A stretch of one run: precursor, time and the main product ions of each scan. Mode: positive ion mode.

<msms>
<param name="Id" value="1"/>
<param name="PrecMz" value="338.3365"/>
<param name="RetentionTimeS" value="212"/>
<mz>204.946 211.038 216.101 222.955 268.266 295.930 297.993 305.122 311.033 338.342</mz>
<intensity>45 24 25 24 24 26 28 26 28 100</intensity>
</msms>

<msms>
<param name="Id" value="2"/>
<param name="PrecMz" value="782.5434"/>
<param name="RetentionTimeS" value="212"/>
<mz>216.922 226.950 288.930 362.927 464.847 511.844 603.894 661.606 780.646 782.555</mz>
<intensity>12 100 12 11 10 12 11 10 11 81</intensity>
</msms>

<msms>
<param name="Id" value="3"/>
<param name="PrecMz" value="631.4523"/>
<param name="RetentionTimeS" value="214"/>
<mz>200.950 220.937 226.951 242.930 288.924 350.919 362.927 430.925 498.897 629.465</mz>
<intensity>16 17 100 18 50 17 25 43 19 19</intensity>
</msms>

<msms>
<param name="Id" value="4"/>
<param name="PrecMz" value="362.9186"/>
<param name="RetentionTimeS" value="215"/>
<mz>198.910 215.153 225.918 226.952 238.898 240.957 264.865 266.926 284.890 302.994</mz>
<intensity>19 22 30 100 21 18 28 18 19 21</intensity>
</msms>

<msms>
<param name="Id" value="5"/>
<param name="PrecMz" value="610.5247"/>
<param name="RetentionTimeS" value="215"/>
<mz>200.949 226.952 313.274 314.274 314.290 337.274 338.281 575.503 576.507 577.505</mz>
<intensity>9 23 100 13 13 70 10 94 23 8</intensity>
</msms>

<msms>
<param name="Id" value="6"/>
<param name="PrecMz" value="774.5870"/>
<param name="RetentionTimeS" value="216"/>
<mz>198.960 226.952 242.925 263.236 323.332 397.374 659.600 659.657 660.593 661.600</mz>
<intensity>8 29 6 7 4 9 100 8 48 20</intensity>
</msms>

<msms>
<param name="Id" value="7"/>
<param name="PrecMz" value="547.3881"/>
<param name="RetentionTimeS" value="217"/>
<mz>195.016 211.028 226.952 272.942 305.139 306.141 306.162 307.144 323.148 323.170</mz>
<intensity>6 8 30 7 100 32 9 8 15 7</intensity>
</msms>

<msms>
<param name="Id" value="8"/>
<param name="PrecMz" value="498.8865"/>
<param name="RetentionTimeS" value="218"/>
<mz>225.054 226.952 262.947 283.172 294.871 304.952 331.926 360.896 362.928 432.951</mz>
<intensity>8 100 9 12 10 9 8 8 14 9</intensity>
</msms>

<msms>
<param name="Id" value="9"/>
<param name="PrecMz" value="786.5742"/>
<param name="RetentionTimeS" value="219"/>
<mz>220.932 226.953 242.927 243.046 284.958 422.881 621.503 651.909 733.628 784.573</mz>
<intensity>15 100 14 12 12 16 11 11 12 37</intensity>
</msms>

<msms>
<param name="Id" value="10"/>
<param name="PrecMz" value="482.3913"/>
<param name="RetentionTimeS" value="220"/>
<mz>226.951 246.944 278.896 283.176 283.199 284.180 288.927 330.917 367.026 480.331</mz>
<intensity>22 15 23 100 21 39 17 14 19 13</intensity>
</msms>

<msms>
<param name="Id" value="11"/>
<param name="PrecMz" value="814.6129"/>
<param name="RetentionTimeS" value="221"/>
<mz>220.936 226.950 226.965 242.925 267.922 288.928 362.920 483.261 628.849 678.594</mz>
<intensity>13 100 24 24 19 22 12 12 15 21</intensity>
</msms>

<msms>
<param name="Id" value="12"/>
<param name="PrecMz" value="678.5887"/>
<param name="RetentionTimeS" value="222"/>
<mz>198.950 225.053 226.951 262.924 407.931 472.827 495.263 496.269 551.331 663.452</mz>
<intensity>20 20 100 30 23 21 52 27 23 53</intensity>
</msms>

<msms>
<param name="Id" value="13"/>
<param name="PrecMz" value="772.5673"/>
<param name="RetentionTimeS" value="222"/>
<mz>214.933 226.951 295.300 306.279 631.571 632.571 633.579 659.601 659.657 660.607</mz>
<intensity>10 35 8 8 100 68 11 32 9 10</intensity>
</msms>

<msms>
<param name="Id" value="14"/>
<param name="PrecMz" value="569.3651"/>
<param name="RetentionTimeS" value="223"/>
<mz>198.957 220.937 226.950 270.973 288.931 318.798 371.227 376.916 424.893 430.848</mz>
<intensity>14 12 100 16 15 13 30 12 15 22</intensity>
</msms>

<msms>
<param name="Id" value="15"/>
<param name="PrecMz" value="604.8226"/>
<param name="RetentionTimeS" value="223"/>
<mz>200.951 216.919 226.954 256.962 305.920 342.885 404.906 535.008 535.814 536.850</mz>
<intensity>16 15 100 15 21 20 18 17 16 31</intensity>
</msms>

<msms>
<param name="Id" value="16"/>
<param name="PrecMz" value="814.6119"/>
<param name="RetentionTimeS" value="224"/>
<mz>226.954 232.900 242.926 262.909 444.819 498.830 552.409 553.400 678.595 678.617</mz>
<intensity>100 17 19 15 19 18 46 17 67 25</intensity>
</msms>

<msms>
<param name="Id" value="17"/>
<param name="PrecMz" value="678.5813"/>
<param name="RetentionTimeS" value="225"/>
<mz>198.955 198.965 200.952 226.951 390.849 404.909 481.874 495.264 498.827 663.454</mz>
<intensity>44 35 38 100 34 39 36 55 36 86</intensity>
</msms>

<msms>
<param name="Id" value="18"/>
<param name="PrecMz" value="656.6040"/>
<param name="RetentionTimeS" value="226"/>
<mz>226.951 264.267 265.251 282.280 283.281 300.291 638.602 638.629 639.619 656.605</mz>
<intensity>52 58 37 79 19 22 42 38 21 100</intensity>
</msms>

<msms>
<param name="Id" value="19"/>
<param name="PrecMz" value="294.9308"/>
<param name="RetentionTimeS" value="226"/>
<mz>217.038 219.987 225.063 226.949 226.980 238.067 239.091 250.105 251.956 264.306</mz>
<intensity>21 22 24 100 51 21 29 26 30 23</intensity>
</msms>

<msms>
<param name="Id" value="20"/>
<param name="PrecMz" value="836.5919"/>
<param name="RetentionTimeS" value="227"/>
<mz>200.953 216.923 226.950 263.236 631.559 632.569 653.539 654.555 777.546 778.531</mz>
<intensity>27 20 84 19 36 61 100 56 35 24</intensity>
</msms>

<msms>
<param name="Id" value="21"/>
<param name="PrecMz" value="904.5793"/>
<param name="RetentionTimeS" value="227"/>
<mz>216.925 226.950 653.552 654.547 777.543 777.562 836.614 837.602 837.632 904.592</mz>
<intensity>22 100 49 32 40 17 63 19 20 66</intensity>
</msms>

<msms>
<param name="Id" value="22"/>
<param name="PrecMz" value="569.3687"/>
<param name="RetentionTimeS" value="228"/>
<mz>198.953 200.953 226.952 228.951 288.918 362.919 362.954 369.204 371.228 489.805</mz>
<intensity>38 18 100 19 18 34 32 18 49 18</intensity>
</msms>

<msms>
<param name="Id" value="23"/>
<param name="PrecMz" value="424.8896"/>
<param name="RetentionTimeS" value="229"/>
<mz>204.919 220.937 226.955 239.153 287.196 288.920 310.848 324.317 331.914 422.330</mz>
<intensity>19 62 20 84 26 100 23 18 46 18</intensity>
</msms>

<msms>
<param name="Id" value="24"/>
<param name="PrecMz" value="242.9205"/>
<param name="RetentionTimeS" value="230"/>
<mz>209.093 212.203 213.143 213.924 219.996 223.182 225.029 226.178 228.183 240.202</mz>
<intensity>15 12 16 20 16 17 17 100 13 18</intensity>
</msms>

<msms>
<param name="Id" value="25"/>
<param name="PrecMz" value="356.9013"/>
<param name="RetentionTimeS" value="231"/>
<mz>204.959 220.936 221.937 229.879 241.994 251.160 288.920 321.315 338.344 338.416</mz>
<intensity>13 100 19 13 14 14 25 24 22 15</intensity>
</msms>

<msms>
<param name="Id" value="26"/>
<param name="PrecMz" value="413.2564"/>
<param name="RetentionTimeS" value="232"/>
<mz>200.953 226.946 278.897 296.958 301.139 303.925 315.115 320.897 340.952 413.261</mz>
<intensity>21 14 14 20 22 32 14 13 14 100</intensity>
</msms>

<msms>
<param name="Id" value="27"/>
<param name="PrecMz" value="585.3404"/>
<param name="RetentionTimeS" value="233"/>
<mz>226.952 262.927 266.947 371.218 382.915 405.952 421.853 430.849 472.878 472.899</mz>
<intensity>100 19 20 28 24 29 23 20 21 20</intensity>
</msms>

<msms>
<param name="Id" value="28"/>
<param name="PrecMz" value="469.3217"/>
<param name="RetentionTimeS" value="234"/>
<mz>198.964 200.955 208.885 226.952 272.949 283.173 334.914 338.923 356.906 469.326</mz>
<intensity>11 11 13 25 9 100 11 9 13 91</intensity>
</msms>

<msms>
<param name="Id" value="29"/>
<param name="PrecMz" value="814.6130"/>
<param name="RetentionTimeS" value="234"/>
<mz>198.959 226.950 336.925 362.919 458.866 459.901 477.838 508.848 552.406 560.776</mz>
<intensity>11 100 11 13 13 11 11 11 19 11</intensity>
</msms>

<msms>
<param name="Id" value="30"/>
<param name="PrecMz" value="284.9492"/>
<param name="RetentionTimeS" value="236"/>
<mz>195.079 196.941 205.163 223.127 234.132 241.088 245.978 251.198 255.883 262.912</mz>
<intensity>86 69 67 60 64 100 71 69 60 93</intensity>
</msms>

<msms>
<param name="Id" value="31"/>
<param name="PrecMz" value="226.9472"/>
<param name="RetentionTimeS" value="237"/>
<mz>195.770 201.027 202.000 210.186 211.190 216.993</mz>
<intensity>56 100 40 96 36 84</intensity>
</msms>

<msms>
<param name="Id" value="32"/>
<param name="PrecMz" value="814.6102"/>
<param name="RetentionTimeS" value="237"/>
<mz>216.921 216.925 226.952 296.996 362.936 453.889 502.341 552.406 620.927 759.854</mz>
<intensity>34 43 100 15 15 18 16 30 16 14</intensity>
</msms>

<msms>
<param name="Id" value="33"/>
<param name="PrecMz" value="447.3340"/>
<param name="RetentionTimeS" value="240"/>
<mz>226.958 242.925 242.937 248.935 259.197 278.882 322.971 336.960 369.366 435.320</mz>
<intensity>100 56 33 26 26 26 42 30 27 26</intensity>
</msms>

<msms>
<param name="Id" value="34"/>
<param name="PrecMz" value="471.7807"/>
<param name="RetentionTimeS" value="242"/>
<mz>198.957 200.951 208.954 283.169 283.189 294.906 294.918 331.917 413.268 469.325</mz>
<intensity>18 100 15 20 17 21 17 13 38 28</intensity>
</msms>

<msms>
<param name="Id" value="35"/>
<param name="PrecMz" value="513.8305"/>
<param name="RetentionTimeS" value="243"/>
<mz>200.953 226.956 283.172 312.817 312.888 327.210 378.898 411.868 468.903 489.811</mz>
<intensity>58 50 35 49 26 100 33 28 30 34</intensity>
</msms>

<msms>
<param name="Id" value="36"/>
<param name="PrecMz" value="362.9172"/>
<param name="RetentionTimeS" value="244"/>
<mz>225.052 226.948 238.907 252.904 277.903 289.886 294.880 304.976 306.941 315.039</mz>
<intensity>22 100 27 22 21 22 22 36 23 25</intensity>
</msms>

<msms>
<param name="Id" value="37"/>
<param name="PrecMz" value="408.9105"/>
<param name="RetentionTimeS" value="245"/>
<mz>195.126 195.139 204.961 207.156 244.946 250.178 272.948 336.908 343.131 346.899</mz>
<intensity>100 42 61 24 28 23 45 19 19 25</intensity>
</msms>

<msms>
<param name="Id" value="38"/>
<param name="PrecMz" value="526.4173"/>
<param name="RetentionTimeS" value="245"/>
<mz>198.963 225.054 226.946 226.966 226.984 275.890 327.203 328.202 405.866 523.594</mz>
<intensity>17 28 30 17 15 20 100 34 18 24</intensity>
</msms>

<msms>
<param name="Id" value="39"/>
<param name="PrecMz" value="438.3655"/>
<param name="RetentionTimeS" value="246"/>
<mz>226.947 232.908 236.911 239.148 244.953 300.899 304.885 363.931 377.901 381.946</mz>
<intensity>10 18 7 100 6 10 7 10 7 18</intensity>
</msms>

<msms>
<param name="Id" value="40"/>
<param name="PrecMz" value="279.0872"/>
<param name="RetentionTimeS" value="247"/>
<mz>200.153 201.046 202.055 203.003 205.017 209.911 219.057 236.028 238.890 259.064</mz>
<intensity>9 100 10 13 14 9 53 10 11 10</intensity>
</msms>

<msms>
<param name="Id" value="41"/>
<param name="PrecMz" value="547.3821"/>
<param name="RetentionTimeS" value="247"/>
<mz>194.931 211.023 226.953 305.139 305.173 306.142 308.916 323.149 324.150 340.933</mz>
<intensity>4 5 25 100 6 12 5 19 5 4</intensity>
</msms>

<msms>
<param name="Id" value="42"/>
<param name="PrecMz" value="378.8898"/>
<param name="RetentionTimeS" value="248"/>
<mz>195.127 209.888 232.075 254.896 311.930 313.034 318.931 331.925 333.047 337.975</mz>
<intensity>100 30 72 57 32 44 31 49 66 59</intensity>
</msms>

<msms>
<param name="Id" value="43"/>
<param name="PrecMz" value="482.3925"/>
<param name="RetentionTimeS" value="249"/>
<mz>198.964 226.953 254.939 278.876 283.176 284.172 284.923 284.958 303.933 346.754</mz>
<intensity>10 19 10 11 100 19 13 16 14 10</intensity>
</msms>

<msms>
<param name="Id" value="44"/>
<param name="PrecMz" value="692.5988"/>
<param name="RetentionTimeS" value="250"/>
<mz>198.956 200.955 216.919 220.938 226.953 258.963 323.964 362.921 427.334 499.157</mz>
<intensity>26 25 28 33 100 30 22 40 21 23</intensity>
</msms>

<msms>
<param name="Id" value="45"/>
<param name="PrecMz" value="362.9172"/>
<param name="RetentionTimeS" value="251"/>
<mz>195.875 226.952 249.934 254.886 255.954 295.964 302.111 311.860 323.011 337.969</mz>
<intensity>23 100 23 41 22 24 23 23 25 28</intensity>
</msms>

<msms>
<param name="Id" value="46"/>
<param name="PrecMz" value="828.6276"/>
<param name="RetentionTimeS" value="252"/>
<mz>198.960 226.954 242.933 256.964 294.939 362.921 398.887 420.841 566.416 569.401</mz>
<intensity>20 100 13 12 9 15 11 10 10 11</intensity>
</msms>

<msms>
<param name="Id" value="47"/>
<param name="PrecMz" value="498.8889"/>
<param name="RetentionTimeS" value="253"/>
<mz>226.952 283.175 284.179 294.940 322.970 323.908 362.937 409.868 487.815 489.802</mz>
<intensity>100 16 19 24 16 13 12 14 13 12</intensity>
</msms>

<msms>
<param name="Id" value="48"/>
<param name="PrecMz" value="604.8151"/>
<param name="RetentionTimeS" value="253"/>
<mz>206.965 226.952 226.973 258.968 262.927 336.922 422.871 488.968 536.854 566.838</mz>
<intensity>15 100 17 18 18 16 17 15 17 15</intensity>
</msms>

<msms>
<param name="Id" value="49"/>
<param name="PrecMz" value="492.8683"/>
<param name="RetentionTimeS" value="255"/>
<mz>200.953 220.941 226.954 228.952 288.926 303.896 331.923 356.901 418.936 422.872</mz>
<intensity>25 16 42 12 100 12 28 16 14 16</intensity>
</msms>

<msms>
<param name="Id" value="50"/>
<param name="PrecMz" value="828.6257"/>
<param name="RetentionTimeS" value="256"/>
<mz>226.952 227.954 284.956 294.937 381.266 430.920 583.856 735.772 750.784 827.018</mz>
<intensity>100 18 19 14 13 12 12 15 13 14</intensity>
</msms>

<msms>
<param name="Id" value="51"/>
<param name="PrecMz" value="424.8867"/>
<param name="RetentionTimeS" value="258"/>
<mz>220.935 221.935 239.150 245.116 288.924 329.930 331.926 347.878 366.964 395.013</mz>
<intensity>100 16 54 35 87 16 14 12 13 14</intensity>
</msms>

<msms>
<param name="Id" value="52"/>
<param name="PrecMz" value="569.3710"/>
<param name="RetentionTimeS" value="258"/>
<mz>198.959 226.952 267.930 371.224 371.266 387.936 388.916 448.924 494.887 569.378</mz>
<intensity>10 100 16 42 13 10 10 11 11 67</intensity>
</msms>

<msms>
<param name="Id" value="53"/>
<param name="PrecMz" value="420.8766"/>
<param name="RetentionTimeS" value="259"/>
<mz>200.955 216.904 216.922 218.925 226.947 239.180 272.870 284.966 300.912 303.926</mz>
<intensity>66 40 100 41 84 47 56 41 48 43</intensity>
</msms>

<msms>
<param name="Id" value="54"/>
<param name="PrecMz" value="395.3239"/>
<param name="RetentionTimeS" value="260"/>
<mz>195.124 198.951 218.118 223.111 251.183 301.931 311.230 335.199 377.331 393.296</mz>
<intensity>100 26 13 13 19 15 17 15 28 15</intensity>
</msms>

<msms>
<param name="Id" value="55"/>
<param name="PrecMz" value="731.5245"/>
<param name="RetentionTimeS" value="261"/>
<mz>200.951 226.953 226.979 281.906 319.211 321.224 424.892 637.878 729.544 731.514</mz>
<intensity>13 100 20 14 11 12 16 12 15 20</intensity>
</msms>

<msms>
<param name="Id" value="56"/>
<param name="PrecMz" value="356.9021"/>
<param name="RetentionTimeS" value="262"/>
<mz>201.924 204.004 220.933 228.961 240.983 288.926 288.941 325.194 338.341 355.111</mz>
<intensity>13 15 100 13 21 77 20 16 19 14</intensity>
</msms>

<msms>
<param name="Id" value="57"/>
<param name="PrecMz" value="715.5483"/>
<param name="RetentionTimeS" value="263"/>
<mz>226.952 226.962 303.231 303.251 303.285 304.236 417.315 436.315 602.839 715.558</mz>
<intensity>8 7 100 20 5 21 5 7 5 24</intensity>
</msms>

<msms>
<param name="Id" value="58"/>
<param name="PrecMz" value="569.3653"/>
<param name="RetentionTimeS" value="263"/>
<mz>198.955 226.952 254.890 272.941 288.924 362.926 371.215 371.232 372.238 442.871</mz>
<intensity>25 100 27 25 25 48 26 94 38 27</intensity>
</msms>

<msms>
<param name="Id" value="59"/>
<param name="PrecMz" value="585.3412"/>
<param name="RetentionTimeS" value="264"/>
<mz>226.952 227.955 242.924 244.946 288.928 304.966 368.846 371.221 382.923 541.907</mz>
<intensity>100 45 33 32 28 33 31 35 30 31</intensity>
</msms>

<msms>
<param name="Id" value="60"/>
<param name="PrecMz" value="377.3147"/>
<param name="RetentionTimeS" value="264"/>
<mz>195.126 199.106 201.061 208.885 216.946 239.929 270.882 319.969 337.980 338.002</mz>
<intensity>100 45 49 62 51 45 77 70 61 46</intensity>
</msms>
